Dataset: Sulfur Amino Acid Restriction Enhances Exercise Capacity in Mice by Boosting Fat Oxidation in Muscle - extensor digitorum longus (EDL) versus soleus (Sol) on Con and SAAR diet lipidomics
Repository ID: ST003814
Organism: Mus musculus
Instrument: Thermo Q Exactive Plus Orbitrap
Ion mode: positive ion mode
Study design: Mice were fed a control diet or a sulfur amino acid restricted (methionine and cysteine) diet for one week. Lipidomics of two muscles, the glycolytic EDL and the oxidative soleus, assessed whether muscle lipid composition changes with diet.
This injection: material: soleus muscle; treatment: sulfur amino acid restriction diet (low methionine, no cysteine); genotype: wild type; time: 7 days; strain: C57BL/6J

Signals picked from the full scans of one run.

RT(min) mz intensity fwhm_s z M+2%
13.55 731.926 3.5e5 8 - -
13.57 790.557 1.8e6 12 1 -
13.57 731.918 4.8e5 12 1 -
13.57 790.605 3.9e5 10 1 -
13.57 489.440 3.5e5 11 1 -
13.59 700.571 6.5e5 7 - -
13.59 649.400 5.4e5 12 1 -
13.59 733.182 4.3e5 12 - -
13.62 738.505 1.4e6 11 1 -
13.62 772.728 1.3e6 12 1 14
13.62 750.505 8.9e5 10 1 -
13.62 724.604 8.5e5 11 1 -
13.62 840.549 7.7e5 11 1 -
13.62 342.336 6.4e5 10 1 -
13.62 412.317 6.3e5 12 1 -
13.62 786.744 5.0e5 14 1 -
13.62 784.727 4.9e5 14 - -
13.62 802.738 4.8e5 12 1 -
13.62 411.382 4.2e5 10 - -
13.62 535.883 3.9e5 12 - -
13.64 445.366 2.0e6 14 1 -
13.64 707.605 1.2e6 11 1 15
13.64 770.510 1.0e6 11 1 -
13.64 720.496 9.4e5 8 1 -
13.64 339.344 9.1e5 12 - -
13.64 699.639 8.2e5 10 1 -
13.64 642.316 6.7e5 8 1 -
13.64 816.552 5.3e5 10 - -
13.64 800.722 4.2e5 14 - -
13.64 730.682 4.0e5 11 1 -
13.64 665.595 3.8e5 14 - -
13.66 654.257 2.4e6 7 1 -
13.66 649.302 2.0e6 8 1 -
13.66 657.592 1.6e6 12 1 13
13.66 790.573 1.1e6 8 1 -
13.66 788.722 9.2e5 12 1 22
13.66 516.425 7.2e5 7 - -
13.66 413.265 5.6e5 10 1 -
13.66 774.708 5.5e5 12 1 -
13.66 430.375 4.9e5 11 - -
13.66 437.434 4.7e5 10 - -
13.66 411.361 4.7e5 10 1 -
13.66 692.333 4.5e5 6 - -
13.66 399.361 4.2e5 8 1 -
13.66 840.572 3.7e5 8 1 -
13.66 427.392 3.5e5 10 1 -
13.69 822.599 2.6e6 8 1 14
13.69 723.600 1.9e6 11 - -
13.69 683.607 1.2e6 12 1 -
13.69 423.418 1.1e6 10 1 -
13.69 742.572 1.1e6 7 1 -
13.69 385.345 1.0e6 7 1 -
13.69 532.410 1.0e6 11 - -
13.69 647.502 7.3e5 8 1 -
13.69 423.361 7.2e5 11 1 19
13.69 759.670 6.9e5 11 1 -
13.69 762.599 6.5e5 8 1 -
13.69 864.588 6.3e5 6 1 -
13.69 478.315 6.1e5 11 1 -
13.69 747.599 6.0e5 8 1 -
13.69 743.675 5.7e5 11 1 -
13.69 844.583 5.6e5 7 1 -
13.69 425.376 4.7e5 11 1 32
13.69 413.377 4.7e5 8 1 -
13.69 717.612 4.2e5 10 1 -
13.69 384.325 4.0e5 11 - -
13.69 766.573 3.8e5 8 1 -
13.69 288.289 3.7e5 11 - -
13.69 440.445 3.4e5 10 - -
13.69 441.372 3.4e5 11 - -
13.71 691.313 1.1e6 6 - -
13.71 674.286 6.8e5 6 - -
13.71 713.654 6.7e5 6 - -
13.73 690.505 1.1e6 7 1 -
13.73 690.541 6.0e5 10 - -
13.73 677.431 4.0e5 6 - -
13.76 963.903 1.2e6 22 1 -
13.76 817.555 4.5e5 24 2 -
13.78 807.310 1.9e6 7 - -
13.78 776.557 3.5e5 12 - -
13.80 879.658 5.2e5 17 - -
13.80 923.683 3.4e5 7 - -
13.83 806.835 1.5e6 7 1 -
13.83 808.298 1.4e6 11 1 -
13.83 764.555 8.2e5 12 1 -
13.83 759.231 5.0e5 7 - -
13.83 808.766 3.6e5 8 - -
13.85 838.536 1.1e6 12 1 -
13.85 776.523 6.9e5 14 1 -
13.85 757.898 6.3e5 18 1 -
13.85 692.557 4.8e5 12 1 -
13.87 805.849 9.8e5 12 - -
13.89 805.828 1.2e6 6 - -
13.89 759.239 5.6e5 14 1 -
13.89 806.305 4.3e5 12 - -
13.89 783.270 3.9e5 10 1 -
13.92 830.554 6.8e5 11 - -
13.94 814.570 1.6e6 11 1 -
13.94 790.537 1.4e6 10 - -
13.94 844.525 6.2e5 12 - -
13.94 781.874 4.8e5 10 - -
13.94 778.572 4.4e5 11 - -
13.96 804.552 2.2e6 11 1 -
13.96 766.573 1.3e6 10 1 -
13.96 864.620 9.3e5 7 1 79
13.96 906.596 5.6e5 8 1 -
13.96 808.310 5.4e5 7 - -
13.96 965.909 4.0e5 19 - -
13.96 538.555 3.8e5 7 - -
13.96 880.660 3.7e5 15 - -
13.96 693.684 3.5e5 11 1 -
13.99 814.536 3.4e6 8 1 12
13.99 792.553 2.2e6 8 1 -
13.99 369.350 1.7e6 10 1 -
13.99 816.589 6.6e5 10 1 -
13.99 831.810 6.3e5 6 1 -
13.99 445.367 6.1e5 15 - -
13.99 742.572 5.6e5 11 1 -
13.99 383.329 5.2e5 8 - -
13.99 802.574 3.9e5 11 - -
14.01 744.552 5.2e5 10 - -
14.01 890.636 5.1e5 8 1 -
14.01 384.325 4.3e5 12 - -
14.03 447.346 7.0e5 12 1 -
14.03 437.434 4.3e5 28 - -
14.03 866.638 3.4e5 11 - -
14.08 830.567 3.1e6 14 1 -
14.08 713.654 2.1e6 12 1 16
14.08 694.458 1.6e6 10 1 12
14.08 512.430 1.4e6 11 1 -
14.08 677.431 1.4e6 10 1 -
14.08 807.854 5.1e5 7 1 -
14.08 763.843 4.8e5 7 1 -
14.08 446.362 4.6e5 7 1 -
14.08 831.822 4.0e5 10 - -
14.10 786.503 2.7e6 12 1 9
14.10 882.598 1.8e6 11 1 -
14.10 718.574 1.8e6 14 1 14
14.10 623.502 1.8e6 11 1 11
14.10 397.367 1.0e6 10 1 17
14.10 642.316 9.9e5 10 1 -
14.10 763.852 4.2e5 12 1 -
14.10 809.322 4.1e5 7 - -
14.10 753.586 3.7e5 12 1 -
14.12 722.511 1.4e6 10 1 -
14.12 458.101 6.6e5 10 - -
14.12 532.410 4.0e5 21 - -
14.12 765.199 3.9e5 11 1 -
14.12 659.343 3.7e5 10 1 -
14.12 750.599 3.5e5 10 1 -
14.15 482.362 4.8e5 8 - -
14.15 935.646 3.5e5 7 1 -
14.17 735.202 8.1e5 6 1 -
14.17 744.595 5.4e5 7 - -
14.17 746.510 4.4e5 12 1 -
14.17 864.552 3.7e5 10 1 -
14.17 792.618 3.6e5 6 - -
14.19 536.164 1.9e6 10 1 26
14.19 733.927 6.8e5 8 1 -
14.19 794.567 4.4e5 10 - -
14.19 870.599 4.1e5 11 1 -
14.19 795.571 3.6e5 7 - -
14.22 733.939 6.7e5 8 1 -
14.24 649.518 1.3e6 11 1 -
14.26 812.518 2.0e6 12 1 14
14.26 812.554 1.8e6 11 1 15
14.26 725.531 3.9e5 11 1 -
14.26 622.540 3.6e5 8 - -
14.29 631.446 7.4e5 10 1 -
14.31 674.510 5.7e5 11 1 -
14.33 429.372 3.3e6 22 1 6
14.33 757.622 1.4e6 11 1 11
14.36 795.597 1.3e6 12 - -
14.38 771.573 6.1e5 8 2 -
14.38 760.345 3.4e5 8 1 -
14.40 733.621 2.3e6 11 1 11
14.40 759.918 1.3e6 10 - -
14.40 760.912 6.5e5 7 3 -
14.42 586.437 6.5e5 12 1 -
14.42 798.540 6.2e5 12 1 -
14.42 838.570 4.1e5 8 - -
14.45 846.598 2.3e6 12 1 16
14.45 692.521 1.8e6 10 1 10
14.45 818.635 5.3e5 11 1 -
14.45 762.253 5.1e5 14 - -
14.47 793.556 2.1e6 11 - -
14.47 728.603 1.0e6 10 1 -
14.49 816.553 3.4e6 10 1 17
14.49 814.570 1.0e6 17 1 -
14.49 561.560 6.2e5 14 1 -
14.49 800.518 3.8e5 10 1 -
14.52 536.466 2.9e6 10 1 5
14.52 563.575 2.3e6 8 1 -
14.52 783.636 1.4e6 10 1 14
14.52 657.592 1.2e6 11 1 -
14.52 607.390 1.1e6 11 1 -
14.52 552.404 1.1e6 7 1 -
14.52 385.273 7.7e5 8 - -
14.52 364.260 7.6e5 11 - -
14.52 650.643 7.5e5 14 1 -
14.52 266.283 7.2e5 8 - -
14.52 732.589 5.4e5 10 1 -
14.52 444.419 5.1e5 8 1 -
14.52 717.613 4.6e5 8 1 -
14.52 749.183 4.5e5 7 1 -
14.52 384.325 3.6e5 8 - -
14.52 413.376 3.5e5 7 - -
14.52 865.641 3.4e5 8 - -
14.54 531.407 2.0e6 8 1 -
14.54 396.382 1.5e6 7 1 -
14.54 607.507 9.8e5 8 1 -
14.54 451.450 9.0e5 10 1 -
14.54 358.200 8.8e5 8 1 -
14.54 713.654 8.5e5 10 1 -
14.54 683.607 8.4e5 11 1 -
14.54 404.315 7.4e5 7 - -
14.54 458.362 5.8e5 8 - -
14.54 667.612 5.3e5 8 1 -
14.54 665.595 4.7e5 11 - -
14.54 463.425 4.0e5 6 - -
14.54 702.649 3.9e5 12 1 -
14.54 884.615 3.7e5 18 1 -
14.54 772.726 3.6e5 7 1 -
14.54 729.650 3.5e5 14 1 -
14.56 804.588 3.3e6 10 1 -
14.56 537.878 2.3e6 10 1 -
14.56 440.349 2.2e6 7 1 -
14.56 770.605 2.0e6 7 1 11
14.56 665.654 1.8e6 14 1 16
14.56 641.302 1.7e6 8 1 -
14.56 597.935 1.5e6 11 1 -
14.56 698.263 1.3e6 7 1 -
14.56 730.538 1.0e6 10 1 -
14.56 723.600 8.1e5 8 - -
14.56 425.377 6.0e5 10 1 -
14.56 505.472 5.3e5 7 - -
14.56 517.472 5.2e5 7 - -
14.56 788.722 5.2e5 8 1 -
14.56 413.265 5.1e5 7 - -
14.56 478.315 4.9e5 10 1 -
14.56 465.466 4.8e5 8 - -
14.56 552.571 4.7e5 7 - -
14.56 279.158 4.7e5 8 - -
14.56 663.452 4.5e5 12 - -
14.56 544.456 4.3e5 6 - -
14.56 468.476 4.1e5 10 - -
14.56 535.883 4.0e5 10 - -
14.56 776.616 3.6e5 8 - -
14.56 707.605 3.6e5 8 1 -
14.59 798.599 2.0e6 15 1 -
14.59 752.548 1.9e6 7 1 73
14.59 804.552 8.0e5 10 1 -
14.59 769.557 7.7e5 7 - -
14.59 780.588 3.8e5 7 - -
14.61 872.555 6.4e5 17 - -
14.61 538.518 6.0e5 8 1 -
14.63 845.586 5.6e5 14 2 -
14.63 520.508 4.7e5 8 - -
14.63 951.712 4.0e5 10 1 -
14.66 833.831 2.3e6 12 1 16
14.66 836.910 3.5e5 14 - -
14.68 836.376 1.3e6 15 1 -
14.68 892.654 7.8e5 8 1 -
14.68 834.874 5.3e5 11 - -
14.68 832.294 3.4e5 11 - -
14.70 835.361 1.8e6 8 1 23
14.75 785.896 5.6e5 10 - -
14.75 809.862 4.1e5 8 1 -
14.79 833.818 5.6e5 6 - -
14.79 778.565 5.5e5 11 - -
14.79 811.335 5.2e5 10 1 -
14.82 832.583 1.9e6 8 1 -
14.82 809.651 9.8e5 14 - -
14.82 445.366 7.9e5 12 1 -
14.82 647.457 6.3e5 8 1 -
14.82 787.303 5.0e5 18 - -
14.82 863.623 4.7e5 7 - -
14.82 834.841 4.6e5 7 - -
14.84 806.604 6.4e5 17 1 -
14.84 842.567 4.9e5 7 1 -
14.84 426.335 3.6e5 8 - -
14.86 820.584 2.4e6 10 1 -
14.86 815.537 1.3e6 21 - -
14.86 556.492 6.6e5 10 1 -
14.86 465.466 4.3e5 32 - -
14.89 772.584 5.9e5 11 1 -
14.89 794.269 4.3e5 15 1 -
14.91 610.183 2.1e6 8 1 29
14.91 495.403 1.0e6 10 1 -
14.91 909.667 7.5e5 12 1 -
14.91 797.650 5.2e5 12 1 -
14.93 796.562 1.9e6 12 1 -
14.93 624.416 8.7e5 10 1 -
14.93 439.250 7.6e5 8 - -
14.93 879.657 7.1e5 11 1 16
14.93 694.495 7.0e5 8 1 -
14.93 792.839 5.2e5 10 - -
14.93 580.602 4.3e5 14 1 -
14.95 821.623 1.1e6 11 1 -
14.95 791.845 9.9e5 8 - -
14.95 475.377 3.9e5 11 1 -
14.95 708.510 3.8e5 7 1 -
14.98 762.543 2.8e6 12 1 -
14.98 934.732 6.3e5 17 1 -
14.98 893.673 3.4e5 11 - -
15.00 794.601 2.8e6 17 1 -
15.00 793.271 7.3e5 14 - -
15.00 676.526 7.0e5 14 1 -
15.00 779.578 5.7e5 12 - -
15.00 627.533 5.6e5 12 1 -
15.00 625.575 4.5e5 12 1 -
15.00 816.540 3.9e5 15 - -
15.02 814.534 2.7e6 21 - -
15.02 540.461 1.8e6 8 1 8
15.02 652.514 4.5e5 7 - -
15.02 738.543 4.5e5 12 1 -
15.02 545.456 4.1e5 8 - -
15.02 780.553 3.4e5 12 1 -
15.05 787.660 1.0e6 19 - -
15.05 822.599 6.4e5 17 1 -
15.05 910.733 4.0e5 12 1 -
15.05 791.831 3.5e5 6 - -
15.07 960.748 1.1e6 15 1 -
15.07 790.536 6.2e5 15 1 -
15.07 732.553 5.1e5 12 1 -
15.07 651.513 4.3e5 11 - -
15.07 754.619 3.6e5 10 1 -
15.09 774.316 2.5e6 10 1 -
15.09 647.458 1.1e6 8 1 -
15.09 630.508 5.2e5 10 1 -
15.09 791.344 3.9e5 8 - -
15.12 582.508 3.2e6 12 1 6
15.12 784.583 1.1e6 11 1 -
15.12 870.596 9.5e5 10 1 21
15.12 479.409 8.4e5 8 1 -
15.12 840.625 6.5e5 8 - -
15.12 510.393 4.6e5 10 - -
15.12 788.724 4.4e5 11 - -
15.14 764.559 1.2e6 12 1 -
15.14 632.524 8.7e5 10 1 13
15.14 894.667 4.3e5 11 1 -
15.16 858.596 2.9e6 11 1 11
15.16 770.604 2.1e6 12 1 -
15.16 724.524 3.9e5 11 1 -
15.19 547.345 2.3e6 11 1 9
15.19 704.558 1.8e6 10 1 18
15.19 659.477 1.2e6 11 1 -
15.19 754.563 1.1e6 6 - -
15.19 580.493 8.0e5 11 1 -
15.19 650.571 7.0e5 10 1 -
15.19 842.603 3.6e5 10 1 -
15.19 734.606 3.4e5 14 1 -
15.21 884.612 7.1e5 8 - -
15.21 960.769 4.4e5 12 1 -
15.21 427.392 4.0e5 15 - -
15.21 823.629 3.5e5 6 - -
15.23 761.653 1.5e6 12 1 14
15.23 865.640 1.2e6 10 1 -
15.23 445.367 9.3e5 11 1 -
15.23 789.328 6.4e5 7 1 -
15.23 846.667 6.4e5 15 1 -
15.23 826.572 4.2e5 11 1 -
15.25 787.909 5.5e5 14 1 -
15.28 754.575 1.7e6 8 1 16
15.28 656.524 1.0e6 11 1 -
15.28 692.691 8.0e5 14 1 -
15.28 828.549 6.1e5 14 1 -
15.28 833.650 6.0e5 11 1 -
15.28 536.467 4.4e5 10 1 -
15.28 495.404 4.4e5 11 - -
15.30 805.677 1.1e6 11 1 16
15.30 756.634 7.6e5 11 1 18
15.30 789.316 4.0e5 11 - -
15.30 617.430 3.8e5 10 1 -
15.32 603.607 6.4e5 11 1 -
15.32 846.635 4.6e5 12 1 -
15.32 559.425 3.8e5 10 - -
15.32 653.550 3.6e5 12 - -
15.35 782.569 3.2e6 12 1 -
15.35 798.539 2.4e6 14 1 14
15.35 758.569 1.8e6 15 1 -
15.35 797.576 1.5e6 10 1 -
15.35 766.610 3.8e5 12 1 -
15.35 591.497 3.7e5 14 - -
15.35 510.524 3.7e5 26 - -
15.37 647.421 2.3e6 10 1 -
15.37 860.613 1.2e6 12 1 -
15.37 816.550 1.1e6 15 1 14
15.37 405.372 1.0e6 10 1 -
15.37 742.610 1.0e6 10 1 -
15.37 824.659 6.2e5 11 1 -
15.37 447.382 6.1e5 11 1 -
15.37 734.526 5.0e5 11 1 -
15.37 573.487 4.9e5 11 - -
15.37 385.273 4.6e5 11 - -
15.37 634.576 3.7e5 10 1 -
15.39 622.649 3.1e6 10 1 10
15.39 936.749 3.0e6 14 1 -
15.39 605.622 1.2e6 10 1 -
15.39 621.628 5.2e5 11 1 -
